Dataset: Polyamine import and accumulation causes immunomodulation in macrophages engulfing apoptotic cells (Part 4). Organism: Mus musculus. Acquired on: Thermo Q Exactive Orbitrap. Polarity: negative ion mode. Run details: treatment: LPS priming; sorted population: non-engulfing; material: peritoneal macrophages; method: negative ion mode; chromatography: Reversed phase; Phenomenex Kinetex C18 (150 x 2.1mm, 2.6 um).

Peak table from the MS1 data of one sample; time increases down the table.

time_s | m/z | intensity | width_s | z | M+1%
118 | 778.559 | 1.3e4 | 7 | - | -
118 | 389.335 | 9.4e3 | 9 | - | -
118 | 184.915 | 9.1e3 | 4 | - | -
119 | 366.221 | 4.3e4 | 13 | - | -
119 | 366.165 | 3.2e4 | 11 | - | -
119 | 294.982 | 2.4e4 | 2 | - | -
119 | 125.899 | 2.2e4 | 3 | - | -
119 | 845.610 | 2.1e4 | 7 | - | -
119 | 297.047 | 2.0e4 | 2 | - | -
119 | 135.970 | 1.3e4 | 5 | - | -
119 | 120.037 | 1.1e4 | 3 | - | -
119 | 174.886 | 9.7e3 | 5 | - | -
119 | 408.267 | 9.4e3 | 7 | - | -
119 | 361.278 | 1.0e4 | 10 | - | -
120 | 468.288 | 5.4e4 | 13 | - | -
120 | 405.267 | 4.2e4 | 3 | - | -
120 | 412.171 | 1.4e4 | 8 | - | -
120 | 248.973 | 1.3e4 | 3 | - | -
120 | 126.066 | 1.2e4 | 10 | - | -
120 | 435.278 | 7.3e3 | 4 | - | -
120 | 237.149 | 1.6e4 | 2 | - | -
120 | 107.037 | 4.3e4 | 11 | - | -
120 | 116.924 | 1.9e4 | 3 | - | -
120 | 286.202 | 1.7e4 | 2 | - | -
120 | 92.927 | 1.1e4 | 5 | - | -
120 | 836.542 | 6.1e3 | 3 | - | -
121 | 223.028 | 1.2e5 | 2 | - | -
121 | 240.058 | 7.6e4 | 2 | - | -
121 | 241.056 | 5.1e4 | 2 | - | -
121 | 285.065 | 1.6e4 | 2 | - | -
121 | 137.890 | 1.3e4 | 9 | - | -
121 | 160.087 | 6.9e3 | 7 | - | -
122 | 519.390 | 3.0e4 | 14 | - | -
122 | 389.330 | 7.1e3 | 4 | - | -
122 | 160.955 | 1.3e4 | 3 | - | -
122 | 243.196 | 7.0e3 | 2 | - | -
123 | 467.231 | 6.2e3 | 4 | - | -
123 | 227.165 | 1.3e5 | 2 | - | -
123 | 191.107 | 1.3e4 | 3 | - | -
123 | 313.238 | 1.3e4 | 3 | - | -
123 | 207.138 | 1.3e4 | 2 | - | -
123 | 169.122 | 1.1e4 | 5 | - | -
123 | 886.552 | 9.3e3 | 8 | - | -
124 | 445.199 | 4.3e4 | 2 | - | -
124 | 431.184 | 4.0e4 | 2 | - | -
124 | 867.517 | 2.4e4 | 2 | - | -
124 | 179.093 | 7.3e3 | 10 | - | -
124 | 487.418 | 1.5e4 | 2 | - | -
124 | 473.217 | 1.2e4 | 4 | - | -
124 | 241.180 | 8.3e3 | 4 | - | -
124 | 147.074 | 5.6e3 | 9 | - | -
124 | 199.081 | 5.6e3 | 5 | - | -
125 | 211.133 | 2.4e4 | 2 | - | -
125 | 843.517 | 1.8e4 | 2 | - | -
125 | 747.518 | 7.4e3 | 6 | - | -
125 | 135.074 | 6.0e3 | 8 | - | -
125 | 137.082 | 5.6e3 | 7 | - | -
125 | 194.081 | 1.2e4 | 2 | - | -
125 | 253.120 | 5.2e3 | 3 | - | -
126 | 869.533 | 1.0e4 | 2 | - | -
127 | 108.046 | 7.2e3 | 9 | - | -
127 | 176.065 | 5.8e3 | 5 | - | -
127 | 170.071 | 5.5e3 | 7 | - | -
129 | 171.138 | 1.1e5 | 2 | - | -
130 | 134.895 | 6.5e3 | 5 | - | -
130 | 118.013 | 7.5e3 | 10 | - | -
130 | 114.042 | 6.9e3 | 5 | - | -
131 | 271.228 | 1.5e4 | 2 | - | -
131 | 194.097 | 1.0e4 | 7 | - | -
131 | 70.011 | 7.7e3 | 7 | - | -
131 | 99.007 | 6.8e3 | 5 | - | -
131 | 182.056 | 6.8e3 | 11 | - | -
131 | 220.083 | 5.5e3 | 7 | - | -
131 | 341.174 | 2.2e4 | 29 | - | -
131 | 269.212 | 1.4e4 | 3 | - | -
131 | 167.991 | 6.1e3 | 6 | - | -
132 | 221.154 | 1.5e4 | 2 | - | -
132 | 246.099 | 6.0e3 | 8 | - | -
133 | 92.010 | 4.1e4 | 10 | - | -
133 | 165.985 | 1.8e4 | 14 | - | -
133 | 89.994 | 1.3e4 | 17 | - | -
133 | 85.998 | 1.2e4 | 21 | - | -
133 | 158.010 | 5.6e3 | 4 | - | -
134 | 233.154 | 2.8e4 | 2 | - | -
134 | 185.154 | 2.9e4 | 3 | - | -
134 | 135.970 | 7.7e3 | 7 | - | -
135 | 162.049 | 1.1e4 | 6 | - | -
135 | 137.022 | 1.1e4 | 9 | - | -
135 | 443.241 | 5.2e4 | 25 | 1 | 28
135 | 123.006 | 2.0e4 | 13 | - | -
135 | 253.120 | 1.1e4 | 4 | - | -
135 | 97.027 | 1.1e4 | 7 | - | -
135 | 165.004 | 1.1e4 | 12 | - | -
136 | 533.406 | 4.1e4 | 46 | - | -
136 | 116.923 | 2.5e4 | 7 | - | -
136 | 182.056 | 1.1e4 | 2 | - | -
136 | 174.085 | 1.0e4 | 10 | - | -
136 | 153.991 | 8.3e3 | 4 | - | -
136 | 391.305 | 3.6e4 | 34 | - | -
136 | 509.361 | 1.2e4 | 10 | - | -
136 | 114.006 | 1.1e4 | 13 | - | -
136 | 114.008 | 1.8e4 | 12 | - | -
136 | 133.027 | 1.1e4 | 9 | - | -
137 | 205.159 | 6.5e4 | 2 | - | -
137 | 145.027 | 9.3e3 | 7 | - | -
137 | 155.045 | 8.2e3 | 5 | - | -
137 | 445.238 | 2.1e4 | 21 | - | -
137 | 248.973 | 1.5e4 | 4 | - | -
138 | 265.148 | 1.1e4 | 3 | - | -
138 | 226.109 | 1.0e4 | 10 | - | -
138 | 213.052 | 8.8e3 | 3 | - | -
138 | 146.022 | 8.5e3 | 10 | - | -
138 | 116.931 | 2.2e4 | 16 | - | -
138 | 68.994 | 1.0e4 | 9 | - | -
138 | 96.027 | 9.5e3 | 5 | - | -
138 | 525.200 | 9.9e3 | 10 | - | -
138 | 93.021 | 8.5e3 | 2 | - | -
139 | 534.408 | 1.8e4 | 42 | - | -
139 | 170.071 | 1.2e4 | 11 | - | -
139 | 280.095 | 1.2e4 | 2 | - | -
139 | 162.049 | 1.1e4 | 2 | - | -
139 | 150.049 | 1.1e4 | 10 | - | -
139 | 329.288 | 1.0e4 | 6 | - | -
139 | 199.169 | 1.3e5 | 2 | - | -
139 | 125.993 | 1.9e4 | 32 | - | -
139 | 114.935 | 1.8e4 | 25 | - | -
139 | 132.922 | 1.3e4 | 17 | - | -
139 | 259.094 | 1.2e4 | 5 | - | -
139 | 109.050 | 1.0e4 | 17 | - | -
139 | 118.014 | 9.9e3 | 4 | - | -
139 | 137.022 | 9.6e3 | 5 | - | -
140 | 299.259 | 1.9e4 | 3 | - | -
140 | 124.026 | 1.3e4 | 17 | - | -
140 | 242.115 | 1.1e4 | 11 | - | -
140 | 297.243 | 2.2e4 | 2 | - | -
140 | 122.046 | 1.4e4 | 14 | - | -
140 | 265.095 | 1.4e4 | 4 | - | -
140 | 185.065 | 1.2e4 | 7 | - | -
140 | 158.010 | 1.2e4 | 4 | - | -
140 | 133.027 | 1.2e4 | 7 | - | -
140 | 520.392 | 1.1e4 | 12 | - | -
140 | 183.041 | 1.0e4 | 4 | - | -
140 | 168.999 | 1.5e4 | 31 | - | -
140 | 185.070 | 1.0e4 | 7 | - | -
140 | 154.040 | 9.5e3 | 2 | - | -
140 | 97.027 | 9.2e3 | 4 | - | -
141 | 136.033 | 1.2e4 | 6 | - | -
141 | 193.036 | 1.1e4 | 4 | - | -
141 | 151.069 | 1.0e4 | 2 | - | -
141 | 217.072 | 1.3e4 | 6 | - | -
141 | 249.089 | 1.3e4 | 6 | - | -
141 | 276.100 | 1.2e4 | 9 | - | -
142 | 220.083 | 1.3e4 | 10 | - | -
142 | 162.049 | 1.2e4 | 2 | - | -
142 | 225.185 | 1.3e4 | 2 | - | -
142 | 87.044 | 1.2e4 | 2 | - | -
142 | 255.233 | 9.5e3 | 3 | - | -
142 | 116.923 | 3.1e4 | 9 | - | -
142 | 141.066 | 1.2e4 | 5 | - | -
142 | 174.049 | 1.1e4 | 4 | - | -
142 | 174.085 | 1.0e4 | 6 | - | -
143 | 391.316 | 3.7e4 | 45 | - | -
143 | 239.068 | 1.7e4 | 25 | - | -
143 | 100.022 | 1.7e4 | 16 | - | -
143 | 293.127 | 1.5e4 | 36 | - | -
143 | 208.062 | 1.3e4 | 5 | - | -
143 | 392.309 | 1.2e4 | 3 | - | -
143 | 83.027 | 1.1e4 | 3 | - | -
143 | 71.012 | 1.1e4 | 2 | - | -
143 | 123.901 | 1.0e4 | 3 | - | -
143 | 533.351 | 9.5e3 | 4 | - | -
143 | 165.985 | 8.6e3 | 3 | - | -
143 | 362.286 | 2.1e4 | 29 | - | -
143 | 99.007 | 1.3e4 | 13 | - | -
143 | 106.049 | 1.6e4 | 8 | - | -
143 | 108.040 | 1.0e4 | 3 | - | -
144 | 81.008 | 1.6e4 | 16 | - | -
144 | 167.035 | 1.3e4 | 10 | - | -
144 | 164.009 | 1.1e4 | 3 | - | -
144 | 214.084 | 9.0e3 | 4 | - | -
144 | 253.095 | 1.4e4 | 10 | - | -
144 | 170.071 | 9.6e3 | 3 | - | -
145 | 134.046 | 2.9e4 | 32 | - | -
145 | 135.042 | 2.0e4 | 44 | - | -
145 | 226.092 | 1.6e4 | 43 | - | -
145 | 159.938 | 1.5e4 | 41 | - | -
145 | 245.079 | 1.1e4 | 8 | - | -
145 | 245.115 | 1.0e4 | 4 | - | -
145 | 131.060 | 1.9e4 | 46 | - | -
145 | 96.044 | 1.5e4 | 15 | - | -
145 | 248.973 | 1.4e4 | 7 | - | -
145 | 109.050 | 1.4e4 | 7 | - | -
145 | 270.111 | 1.3e4 | 14 | - | -
145 | 139.069 | 1.3e4 | 5 | - | -
145 | 377.299 | 1.3e4 | 16 | - | -
145 | 226.109 | 1.1e4 | 6 | - | -
145 | 253.103 | 9.5e3 | 3 | - | -
146 | 213.185 | 4.1e4 | 2 | - | -
146 | 199.081 | 1.7e4 | 43 | - | -
146 | 68.994 | 1.5e4 | 6 | - | -
146 | 96.027 | 1.1e4 | 5 | - | -
146 | 187.025 | 1.1e4 | 11 | - | -
146 | 147.019 | 1.0e4 | 4 | - | -
146 | 187.098 | 2.2e4 | 12 | - | -
146 | 213.052 | 1.2e4 | 10 | - | -
146 | 190.036 | 9.4e3 | 3 | - | -
147 | 87.044 | 1.1e4 | 7 | - | -
147 | 277.217 | 5.3e4 | 2 | - | -
147 | 92.012 | 1.7e4 | 32 | - | -
147 | 885.548 | 1.6e4 | 34 | - | -
147 | 160.934 | 1.3e4 | 7 | - | -
147 | 206.076 | 9.3e3 | 3 | - | -
147 | 108.046 | 2.6e4 | 7 | - | -
147 | 244.083 | 1.7e4 | 35 | - | -
147 | 147.038 | 1.3e4 | 21 | - | -
147 | 202.109 | 1.3e4 | 12 | - | -
148 | 171.101 | 2.0e4 | 2 | - | -
148 | 178.025 | 1.3e4 | 10 | - | -
148 | 157.122 | 1.2e4 | 7 | - | -
148 | 155.045 | 1.1e4 | 4 | - | -
148 | 168.030 | 1.0e4 | 2 | - | -
148 | 97.027 | 1.0e4 | 3 | - | -
148 | 114.029 | 8.9e3 | 4 | - | -
148 | 116.923 | 3.4e4 | 20 | - | -
148 | 818.591 | 2.0e4 | 34 | - | -
148 | 101.023 | 1.5e4 | 16 | - | -
148 | 99.007 | 1.3e4 | 7 | - | -
148 | 185.065 | 1.2e4 | 7 | - | -
149 | 371.120 | 2.1e4 | 2 | - | -
149 | 151.069 | 1.8e4 | 25 | - | -
149 | 132.006 | 1.6e4 | 16 | - | -
149 | 208.062 | 1.3e4 | 17 | - | -
149 | 119.007 | 1.2e4 | 9 | - | -
149 | 311.099 | 1.2e4 | 2 | - | -
149 | 130.049 | 1.1e4 | 5 | - | -
149 | 124.026 | 1.1e4 | 4 | - | -
149 | 116.931 | 2.6e4 | 11 | - | -
149 | 159.049 | 1.6e4 | 35 | - | -
149 | 253.095 | 1.5e4 | 5 | - | -
149 | 205.965 | 1.4e4 | 17 | - | -
149 | 509.361 | 1.3e4 | 7 | - | -
149 | 102.001 | 1.3e4 | 23 | - | -
149 | 167.035 | 1.2e4 | 2 | - | -
149 | 148.033 | 1.1e4 | 12 | - | -
149 | 141.066 | 1.1e4 | 5 | - | -
149 | 201.052 | 1.1e4 | 3 | - | -
149 | 169.014 | 1.0e4 | 5 | - | -
150 | 282.110 | 1.7e4 | 29 | - | -
150 | 235.073 | 1.4e4 | 8 | - | -
150 | 226.109 | 1.1e4 | 2 | - | -
150 | 174.049 | 9.7e3 | 3 | - | -
150 | 139.061 | 2.2e4 | 68 | - | -
150 | 137.022 | 1.1e4 | 15 | - | -
150 | 214.084 | 1.1e4 | 5 | - | -
150 | 150.049 | 1.6e4 | 36 | - | -
151 | 152.082 | 1.7e4 | 40 | - | -
151 | 788.543 | 1.4e4 | 8 | - | -
151 | 270.110 | 1.3e4 | 17 | - | -
151 | 804.574 | 1.0e4 | 7 | - | -
151 | 137.071 | 1.6e4 | 44 | - | -
151 | 253.120 | 1.4e4 | 18 | - | -
151 | 182.056 | 1.3e4 | 14 | - | -
151 | 69.016 | 1.3e4 | 10 | - | -
151 | 392.309 | 1.2e4 | 5 | - | -
151 | 229.120 | 1.1e4 | 5 | - | -
151 | 207.051 | 1.1e4 | 3 | - | -
152 | 147.019 | 1.0e4 | 6 | - | -
152 | 265.148 | 1.5e4 | 14 | - | -
152 | 819.593 | 1.2e4 | 3 | - | -
152 | 206.076 | 1.2e4 | 5 | - | -
152 | 107.060 | 1.1e4 | 11 | - | -
153 | 83.026 | 2.3e4 | 3 | - | -
153 | 114.008 | 2.1e4 | 3 | - | -
153 | 175.098 | 1.7e4 | 47 | - | -
153 | 70.011 | 1.2e4 | 17 | - | -
153 | 187.025 | 1.1e4 | 11 | - | -
153 | 213.077 | 1.1e4 | 7 | - | -
153 | 85.028 | 9.6e3 | 4 | - | -
153 | 303.232 | 8.0e4 | 2 | - | -
153 | 213.052 | 1.5e4 | 6 | - | -
153 | 267.111 | 1.4e4 | 7 | - | -
153 | 257.079 | 1.0e4 | 5 | - | -
153 | 147.074 | 1.0e4 | 3 | - | -
154 | 136.033 | 1.2e4 | 5 | - | -
154 | 99.007 | 1.1e4 | 3 | - | -
154 | 202.109 | 1.4e4 | 8 | - | -
154 | 509.361 | 1.1e4 | 4 | - | -
154 | 276.100 | 1.1e4 | 9 | - | -
154 | 122.046 | 1.1e4 | 6 | - | -
154 | 280.131 | 1.0e4 | 7 | - | -
154 | 106.052 | 9.4e3 | 3 | - | -
155 | 329.248 | 3.5e4 | 2 | - | -
155 | 214.109 | 2.0e4 | 53 | - | -
155 | 98.043 | 1.1e4 | 5 | - | -
155 | 201.041 | 1.1e4 | 11 | - | -
155 | 116.931 | 2.2e4 | 15 | - | -
155 | 131.024 | 1.1e4 | 11 | - | -
155 | 164.009 | 9.2e3 | 4 | - | -
155 | 153.867 | 9.1e3 | 5 | - | -
155 | 85.028 | 1.2e4 | 6 | - | -
156 | 226.109 | 1.4e4 | 14 | - | -
156 | 179.093 | 1.4e4 | 40 | - | -
156 | 122.023 | 1.1e4 | 4 | - | -
157 | 218.104 | 2.2e4 | 56 | - | -
157 | 132.899 | 1.8e4 | 6 | - | -
157 | 176.082 | 1.5e4 | 41 | - | -
157 | 155.045 | 1.1e4 | 8 | - | -
157 | 253.217 | 4.8e4 | 3 | - | -
157 | 133.027 | 1.1e4 | 3 | - | -
157 | 125.017 | 1.1e4 | 3 | - | -
158 | 190.036 | 1.3e4 | 10 | - | -
158 | 85.998 | 1.1e4 | 2 | - | -
158 | 147.074 | 1.1e4 | 4 | - | -
158 | 500.278 | 2.1e4 | 6 | - | -
158 | 147.055 | 1.6e4 | 34 | - | -
158 | 216.853 | 1.5e4 | 34 | - | -
158 | 130.049 | 1.2e4 | 3 | - | -
159 | 203.093 | 2.1e4 | 59 | - | -
159 | 180.077 | 2.1e4 | 63 | - | -
159 | 609.528 | 1.7e4 | 2 | - | -
159 | 145.027 | 1.2e4 | 8 | - | -
159 | 71.012 | 1.2e4 | 7 | - | -
159 | 114.008 | 2.9e4 | 7 | - | -
159 | 162.085 | 9.1e3 | 4 | - | -
159 | 119.007 | 1.3e4 | 7 | - | -
159 | 392.309 | 9.6e3 | 3 | - | -
160 | 168.077 | 1.3e4 | 11 | - | -
160 | 99.006 | 1.2e4 | 8 | - | -
160 | 242.115 | 1.0e4 | 3 | - | -
160 | 125.045 | 1.0e4 | 3 | - | -
160 | 156.065 | 1.0e4 | 3 | - | -
160 | 242.104 | 1.3e4 | 14 | - | -
161 | 148.070 | 2.9e4 | 91 | - | -
161 | 213.052 | 1.3e4 | 5 | - | -
161 | 174.085 | 1.3e4 | 12 | - | -
161 | 137.890 | 1.2e4 | 2 | - | -
161 | 269.115 | 1.0e4 | 6 | - | -
161 | 133.022 | 1.0e4 | 4 | - | -
161 | 108.046 | 2.4e4 | 4 | - | -
161 | 220.083 | 1.6e4 | 27 | - | -
161 | 144.065 | 1.4e4 | 20 | - | -
161 | 109.050 | 1.3e4 | 24 | - | -
161 | 245.079 | 1.1e4 | 3 | - | -
162 | 168.030 | 1.3e4 | 15 | - | -
162 | 160.934 | 1.1e4 | 3 | - | -
162 | 169.014 | 1.0e4 | 8 | - | -
162 | 246.099 | 1.6e4 | 28 | - | -
162 | 122.011 | 1.3e4 | 3 | - | -
162 | 122.047 | 1.3e4 | 13 | - | -
162 | 182.949 | 1.0e4 | 4 | - | -
162 | 114.029 | 8.6e3 | 3 | - | -
163 | 389.289 | 1.6e4 | 2 | - | -
163 | 254.079 | 1.2e4 | 4 | - | -
163 | 85.028 | 1.1e4 | 6 | - | -
163 | 137.082 | 1.1e4 | 22 | - | -
164 | 241.217 | 7.0e4 | 2 | - | -
164 | 305.248 | 3.7e4 | 2 | - | -
164 | 132.899 | 1.4e4 | 8 | - | -
164 | 124.026 | 1.2e4 | 13 | - | -
164 | 71.012 | 1.1e4 | 3 | - | -
164 | 267.100 | 1.1e4 | 7 | - | -
164 | 147.074 | 9.2e3 | 3 | - | -
164 | 83.026 | 2.3e4 | 6 | - | -
164 | 176.065 | 1.4e4 | 34 | - | -
164 | 185.070 | 1.3e4 | 8 | - | -
165 | 377.300 | 1.3e4 | 4 | - | -
165 | 265.148 | 1.3e4 | 8 | - | -
165 | 183.041 | 1.3e4 | 10 | - | -
165 | 235.073 | 1.2e4 | 3 | - | -
165 | 213.077 | 9.9e3 | 4 | - | -
165 | 160.033 | 9.5e3 | 5 | - | -
165 | 124.058 | 1.9e4 | 46 | - | -
165 | 788.543 | 1.2e4 | 8 | - | -
165 | 174.049 | 1.1e4 | 3 | - | -
165 | 214.084 | 1.0e4 | 5 | - | -
165 | 155.000 | 3.2e4 | 18 | - | -
165 | 267.233 | 1.9e4 | 3 | - | -
166 | 116.931 | 2.4e4 | 15 | - | -
166 | 139.069 | 1.3e4 | 15 | - | -
167 | 178.072 | 2.5e4 | 70 | - | -
167 | 190.036 | 1.4e4 | 5 | - | -
167 | 365.264 | 8.2e4 | 73 | 1 | 24
167 | 116.923 | 3.2e4 | 18 | - | -
167 | 106.027 | 1.8e4 | 6 | - | -
167 | 219.088 | 1.8e4 | 37 | - | -
167 | 192.088 | 1.8e4 | 47 | - | -
167 | 276.100 | 1.4e4 | 3 | - | -
167 | 101.023 | 1.4e4 | 2 | - | -
167 | 68.994 | 1.3e4 | 10 | - | -
167 | 115.075 | 1.2e4 | 21 | - | -
167 | 240.089 | 1.1e4 | 5 | - | -
167 | 207.052 | 9.9e3 | 5 | - | -
167 | 116.923 | 3.0e4 | 15 | - | -
167 | 265.148 | 1.4e4 | 8 | - | -
167 | 804.574 | 1.2e4 | 13 | - | -
167 | 168.077 | 1.2e4 | 8 | - | -
167 | 160.934 | 1.1e4 | 4 | - | -
169 | 331.264 | 3.8e4 | 2 | - | -
169 | 116.931 | 2.3e4 | 20 | - | -
169 | 207.088 | 1.3e4 | 24 | - | -
